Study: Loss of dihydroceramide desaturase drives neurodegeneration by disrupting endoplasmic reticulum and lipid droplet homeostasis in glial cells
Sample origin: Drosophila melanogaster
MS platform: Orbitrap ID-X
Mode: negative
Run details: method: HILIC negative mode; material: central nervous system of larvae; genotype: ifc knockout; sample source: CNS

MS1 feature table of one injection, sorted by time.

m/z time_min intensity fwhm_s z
81.046 5.96 3.7e3 26 -
144.020 5.96 3.3e3 37 -
94.030 5.96 2.8e3 22 -
99.009 5.96 2.8e3 16 -
169.062 5.96 1.9e3 181 -
664.121 5.99 1.9e4 9 1
130.050 5.99 1.2e4 20 -
118.041 5.99 9.6e3 15 -
155.059 5.99 7.5e3 11 -
309.132 5.99 5.9e3 9 -
261.073 5.99 5.9e3 11 -
109.041 5.99 5.3e3 26 -
217.058 5.99 4.8e3 9 -
365.150 5.99 3.6e3 15 -
331.556 5.99 3.6e3 11 -
108.057 5.99 3.5e3 7 -
104.035 5.99 2.1e3 20 -
137.036 6.02 1.2e4 9 -
331.114 6.02 1.2e4 9 -
93.045 6.02 1.0e4 11 -
365.052 6.02 9.3e3 11 -
171.006 6.02 5.4e3 9 -
162.982 6.02 3.6e3 9 -
367.047 6.02 3.5e3 11 -
318.096 6.02 3.2e3 7 -
127.897 6.02 2.7e3 29 -
93.035 6.02 2.4e3 16 -
256.096 6.02 2.2e3 7 -
520.123 6.02 1.8e3 7 -
136.052 6.05 7.4e3 9 -
156.030 6.05 3.8e3 9 -
142.041 6.05 3.3e3 29 -
115.051 6.05 2.1e3 11 -
371.071 6.08 1.4e4 7 -
351.093 6.08 1.2e4 9 -
196.023 6.08 9.5e3 9 -
112.040 6.08 6.3e3 13 -
161.046 6.08 3.1e3 18 -
111.056 6.08 3.1e3 20 -
107.934 6.08 2.7e3 22 -
373.074 6.08 2.0e3 9 -
227.992 6.08 1.9e3 15 -
74.991 6.08 1.9e3 15 -
175.042 6.11 1.3e4 7 -
174.956 6.11 7.4e3 24 -
131.036 6.11 4.7e3 9 -
124.040 6.11 2.8e3 33 -
144.057 6.11 2.6e3 15 -
71.013 6.11 1.9e3 18 -
114.020 6.14 1.5e4 35 -
329.061 6.14 9.9e3 7 -
174.035 6.14 5.7e3 13 -
96.009 6.14 4.9e3 13 -
115.004 6.14 4.7e3 13 -
154.012 6.14 4.3e3 9 -
142.051 6.14 4.2e3 7 -
309.082 6.14 3.7e3 7 -
131.045 6.17 2.3e4 7 -
135.045 6.17 4.7e3 7 -
115.051 6.17 3.0e3 9 -
128.034 6.20 6.7e3 6 -
127.050 6.20 5.3e3 9 -
113.034 6.20 3.9e3 35 -
120.057 6.20 3.8e3 11 -
100.040 6.20 2.8e3 20 -
113.036 6.23 2.5e4 40 -
167.044 6.23 7.6e3 9 -
540.056 6.23 5.3e3 9 -
110.025 6.23 3.4e3 20 -
132.057 6.23 3.2e3 20 -
97.041 6.26 2.4e4 14 -
516.158 6.26 2.1e4 9 1
114.936 6.26 1.3e4 29 -
141.021 6.26 1.2e4 495 -
156.946 6.26 6.3e3 16 -
133.041 6.26 6.3e3 15 -
142.051 6.26 6.2e3 7 -
138.031 6.26 5.9e3 27 -
109.041 6.26 5.7e3 13 -
88.004 6.26 5.0e3 20 -
181.052 6.26 4.9e3 7 -
94.013 6.26 4.6e3 33 -
141.030 6.26 4.6e3 20 -
148.051 6.26 3.7e3 33 -
115.040 6.26 3.4e3 25 -
142.041 6.26 2.9e3 18 -
165.030 6.26 2.7e3 20 -
194.868 6.26 2.7e3 9 -
131.090 6.26 2.6e3 12 -
156.041 6.26 2.5e3 18 -
155.036 6.26 2.5e3 29 -
254.221 6.26 2.5e3 20 -
170.036 6.26 2.4e3 35 -
120.020 6.26 2.4e3 27 -
123.056 6.26 2.3e3 20 -
140.025 6.26 2.2e3 29 -
182.047 6.26 2.1e3 27 -
113.024 6.26 2.1e3 9 -
285.271 6.26 2.0e3 14 -
191.056 6.26 2.0e3 27 -
154.087 6.26 1.9e3 27 -
256.237 6.29 2.4e4 24 1
89.024 6.29 2.2e4 12 -
270.813 6.29 2.2e4 33 -
387.115 6.29 2.1e4 9 -
68.014 6.29 1.9e4 102 -
377.086 6.29 1.6e4 9 -
255.229 6.29 1.5e4 26 -
173.494 6.29 1.5e4 9 -
829.295 6.29 1.4e4 7 -
157.052 6.29 1.3e4 9 -
134.047 6.29 1.3e4 61 -
112.052 6.29 9.7e3 20 -
705.207 6.29 9.2e3 7 -
341.090 6.29 8.3e3 9 -
114.056 6.29 7.7e3 20 -
78.959 6.29 7.4e3 5 -
283.259 6.29 7.3e3 22 -
132.020 6.29 7.0e3 18 -
107.025 6.29 7.0e3 16 -
379.083 6.29 6.5e3 7 -
105.936 6.29 6.5e3 16 -
157.123 6.29 5.9e3 38 -
106.041 6.29 5.9e3 13 -
164.072 6.29 5.5e3 22 -
132.929 6.29 5.5e3 14 -
297.244 6.29 5.2e3 11 -
81.046 6.29 5.1e3 9 -
172.063 6.29 5.0e3 40 -
212.835 6.29 4.9e3 18 -
279.233 6.29 4.9e3 12 -
129.056 6.29 4.6e3 35 -
214.833 6.29 4.4e3 14 -
439.086 6.29 4.4e3 9 -
325.185 6.29 4.2e3 14 -
169.098 6.29 4.2e3 16 -
144.057 6.29 4.1e3 24 -
176.046 6.29 3.9e3 11 -
552.198 6.29 3.7e3 9 -
112.004 6.29 3.7e3 29 -
146.036 6.29 3.6e3 12 -
77.014 6.29 3.4e3 11 -
158.047 6.29 3.3e3 11 -
154.942 6.29 3.3e3 38 -
85.004 6.29 3.2e3 36 -
84.009 6.29 2.9e3 18 -
167.036 6.29 2.8e3 18 -
158.082 6.29 2.8e3 22 -
181.071 6.29 2.8e3 11 -
94.030 6.29 2.8e3 20 -
239.140 6.29 2.8e3 14 -
160.025 6.29 2.7e3 25 -
182.036 6.29 2.6e3 31 -
194.047 6.29 2.6e3 18 -
166.041 6.29 2.5e3 12 -
92.033 6.29 2.3e3 16 -
90.971 6.29 2.2e3 42 -
159.066 6.29 2.2e3 14 -
143.025 6.29 2.2e3 18 -
148.061 6.29 2.1e3 25 -
185.155 6.29 2.1e3 18 -
126.031 6.29 2.1e3 46 -
145.052 6.29 2.1e3 20 -
71.014 6.29 2.1e3 14 -
173.082 6.29 2.0e3 20 -
67.030 6.29 2.0e3 18 -
172.051 6.29 1.9e3 55 -
201.113 6.29 1.9e3 31 -
203.057 6.29 1.8e3 16 -
68.996 6.29 1.8e3 38 -
98.025 6.32 2.4e4 98 1
76.970 6.32 1.5e4 44 -
85.277 6.32 1.1e4 9 -
148.040 6.32 1.1e4 154 1
343.020 6.32 1.1e4 7 -
125.900 6.32 8.9e3 34 -
483.148 6.32 8.9e3 11 -
159.031 6.32 8.6e3 38 -
591.100 6.32 7.4e3 7 -
91.040 6.32 7.0e3 27 -
401.130 6.32 6.7e3 9 -
136.051 6.32 6.5e3 9 -
111.020 6.32 6.3e3 31 -
92.022 6.32 5.9e3 27 -
75.915 6.32 5.7e3 7 -
102.020 6.32 5.3e3 20 -
838.294 6.32 5.1e3 7 -
685.138 6.32 5.0e3 7 -
75.914 6.32 4.4e3 7 -
93.035 6.32 4.0e3 12 -
111.056 6.32 4.0e3 24 -
162.031 6.32 3.9e3 20 -
115.051 6.32 3.9e3 7 -
151.051 6.32 3.8e3 9 -
122.025 6.32 3.7e3 31 -
295.807 6.32 3.6e3 12 -
136.040 6.32 3.6e3 22 -
110.025 6.32 3.5e3 18 -
245.093 6.32 3.4e3 16 -
74.991 6.32 3.4e3 7 -
162.067 6.32 3.1e3 35 -
465.136 6.32 2.9e3 7 -
248.080 6.32 2.7e3 14 -
115.076 6.32 2.7e3 27 -
183.067 6.32 2.6e3 12 -
217.021 6.32 2.6e3 14 -
105.046 6.32 2.6e3 27 -
143.071 6.32 2.5e3 74 -
110.036 6.32 2.4e3 20 -
184.051 6.32 2.4e3 18 -
173.045 6.32 2.3e3 18 -
168.020 6.32 2.2e3 18 -
103.999 6.32 2.2e3 14 -
123.020 6.32 2.2e3 25 -
98.967 6.32 2.1e3 11 -
117.046 6.32 2.1e3 37 -
114.039 6.32 2.1e3 38 -
178.942 6.32 2.1e3 20 -
145.041 6.32 2.1e3 20 -
138.019 6.32 2.0e3 18 -
82.041 6.32 2.0e3 31 -
202.079 6.32 1.9e3 7 -
171.031 6.32 1.9e3 25 -
271.228 6.32 1.9e3 18 -
205.832 6.32 1.9e3 11 -
72.993 6.32 1.8e3 18 -
130.087 6.35 2.5e4 123 -
102.055 6.35 8.3e3 12 -
135.045 6.35 8.2e3 14 -
130.041 6.35 7.8e3 55 -
121.029 6.35 7.7e3 42 -
173.495 6.35 6.4e3 11 -
147.026 6.35 6.2e3 18 -
172.958 6.35 5.7e3 18 -
162.982 6.35 5.3e3 16 -
142.051 6.35 5.2e3 7 -
75.009 6.35 4.8e3 18 -
459.045 6.35 4.4e3 7 -
158.036 6.35 4.3e3 44 -
87.045 6.35 4.0e3 29 -
311.169 6.35 3.7e3 14 -
153.030 6.35 3.7e3 14 -
144.020 6.35 3.6e3 16 -
269.212 6.35 3.6e3 16 -
86.025 6.35 3.5e3 22 -
192.988 6.35 3.4e3 7 -
187.098 6.35 2.9e3 40 -
146.025 6.35 2.9e3 27 -
502.141 6.35 2.8e3 9 -
150.056 6.35 2.7e3 29 -
135.056 6.35 2.5e3 78 -
127.015 6.35 2.4e3 22 -
248.984 6.35 2.0e3 9 -
87.003 6.35 2.0e3 23 -
205.072 6.35 1.9e3 36 -
133.052 6.35 1.9e3 29 -
446.152 6.38 2.0e4 7 -
104.035 6.38 1.6e4 13 -
154.947 6.38 6.8e3 20 -
145.014 6.38 6.1e3 5 -
157.123 6.38 5.4e3 7 -
85.029 6.38 5.4e3 55 -
144.975 6.38 5.1e3 14 -
109.041 6.38 4.7e3 24 -
146.046 6.38 3.0e3 18 -
173.047 6.38 2.7e3 25 -
169.911 6.38 2.7e3 14 -
96.985 6.38 2.6e3 36 -
133.014 6.38 2.5e3 27 -
125.024 6.38 2.2e3 40 -
319.044 6.38 2.0e3 7 -
129.018 6.41 1.4e4 11 -
157.052 6.41 1.1e4 17 -
149.034 6.41 7.5e3 7 -
96.009 6.41 5.0e3 11 -
182.059 6.41 3.6e3 11 -
85.004 6.41 2.7e3 13 -
250.007 6.41 2.3e3 11 -
134.061 6.41 2.1e3 24 -
104.034 6.44 2.0e4 7 1
74.024 6.44 1.5e4 13 -
103.040 6.44 1.3e4 15 -
303.053 6.44 1.1e4 7 -
511.110 6.44 9.8e3 6 -
168.988 6.44 8.4e3 13 -
323.029 6.44 8.1e3 11 -
300.049 6.44 7.4e3 9 -
125.900 6.44 5.9e3 22 -
130.023 6.44 3.5e3 9 -
101.024 6.47 1.4e4 18 -
145.014 6.47 1.4e4 9 -
251.004 6.47 9.7e3 13 -
148.031 6.47 9.7e3 7 -
338.989 6.47 6.7e3 7 -
317.028 6.47 6.3e3 7 -
116.025 6.47 6.3e3 22 -
328.981 6.47 5.9e3 9 -
137.036 6.47 4.5e3 15 -
142.041 6.47 3.2e3 24 -
112.040 6.47 3.1e3 28 -
127.897 6.47 2.7e3 7 -
143.108 6.47 2.3e3 9 -
107.025 6.50 5.1e3 8 -
142.051 6.50 4.7e3 7 -
157.123 6.50 4.1e3 8 -
115.051 6.50 3.4e3 17 -
135.945 6.50 2.5e3 24 -
96.960 6.50 2.2e3 13 -
246.969 6.50 2.1e3 9 -
190.973 6.50 2.0e3 7 -
96.969 6.53 1.8e4 13 -
161.045 6.53 3.3e3 11 -
169.098 6.53 3.1e3 13 -
127.051 6.53 2.7e3 42 -
134.036 6.53 2.4e3 31 -
127.015 6.53 1.8e3 15 -
89.024 6.56 1.8e4 49 -
236.031 6.56 1.3e4 8 -
100.986 6.56 9.1e3 13 -
148.040 6.56 8.7e3 23 -
244.059 6.56 8.5e3 17 -
114.020 6.56 8.2e3 11 -
112.052 6.56 7.2e3 26 -
174.957 6.56 6.6e3 25 -
105.936 6.56 6.2e3 24 -
135.045 6.56 6.0e3 25 -
133.014 6.56 5.3e3 9 -
144.975 6.56 4.8e3 9 -
194.906 6.56 4.7e3 13 -
141.030 6.56 4.2e3 9 -
155.046 6.56 3.7e3 27 -
124.040 6.56 3.3e3 15 -
122.906 6.56 3.2e3 6 -
99.926 6.56 3.1e3 31 -
158.036 6.56 3.0e3 21 -
235.954 6.56 3.0e3 8 -
171.103 6.56 2.7e3 22 -
86.025 6.56 2.6e3 8 -
103.015 6.56 2.4e3 42 -
182.059 6.56 2.4e3 8 -
155.036 6.56 1.9e3 8 -
229.012 6.60 8.5e3 9 -
312.026 6.60 7.0e3 6 -
156.946 6.60 7.0e3 30 -
274.105 6.60 4.6e3 8 -
125.035 6.60 3.8e3 19 -
214.042 6.60 3.7e3 8 -
334.007 6.60 3.6e3 8 -
120.057 6.60 3.3e3 15 -
75.009 6.60 3.2e3 11 -
139.051 6.60 2.8e3 19 -
258.034 6.60 2.7e3 8 -
100.040 6.60 2.4e3 13 -
90.971 6.60 2.1e3 13 -
151.051 6.60 2.1e3 13 -
174.947 6.63 6.4e3 9 -
140.917 6.63 3.4e3 11 -
164.072 6.63 3.1e3 34 -
81.046 6.63 2.9e3 25 -
170.997 6.63 2.6e3 22 -
182.997 6.63 2.6e3 8 -
180.951 6.63 2.0e3 15 -
96.960 6.66 6.2e3 9 -
93.035 6.66 2.3e3 17 -
292.918 6.69 2.6e4 8 -
196.892 6.69 8.2e3 9 -
118.951 6.69 5.3e3 9 -
197.895 6.69 5.0e3 15 -
308.058 6.69 4.5e3 67 -
194.900 6.69 2.5e3 11 -
176.934 6.72 2.5e4 15 -
98.974 6.72 2.1e4 17 -
292.915 6.72 8.0e3 9 -
158.923 6.72 5.8e3 15 -
586.856 6.72 5.1e3 13 -
176.932 6.72 4.5e3 15 -
198.918 6.72 3.8e3 49 -
98.973 6.72 3.7e3 15 -
294.928 6.72 3.7e3 13 -
706.816 6.72 2.5e3 23 -
488.879 6.75 9.1e3 13 -
80.963 6.75 3.7e3 11 -
97.974 6.75 2.8e3 19 -
96.945 6.75 2.2e3 8 -
137.035 6.75 2.0e3 8 -
512.825 6.78 1.4e4 21 -
174.947 6.78 5.0e3 11 -
510.861 6.78 4.8e3 32 -
300.049 6.78 3.2e3 11 -
96.993 6.78 2.1e3 17 -
96.946 6.78 1.9e3 17 -
610.802 6.82 1.7e4 21 -
118.951 6.82 6.2e3 9 -
414.847 6.82 5.5e3 28 -
96.963 6.82 2.5e3 17 -
171.102 6.82 2.2e3 8 -
347.040 6.85 1.1e4 9 1
302.534 6.85 9.2e3 8 -
644.908 6.85 4.0e3 21 -
105.046 6.85 2.4e3 17 -
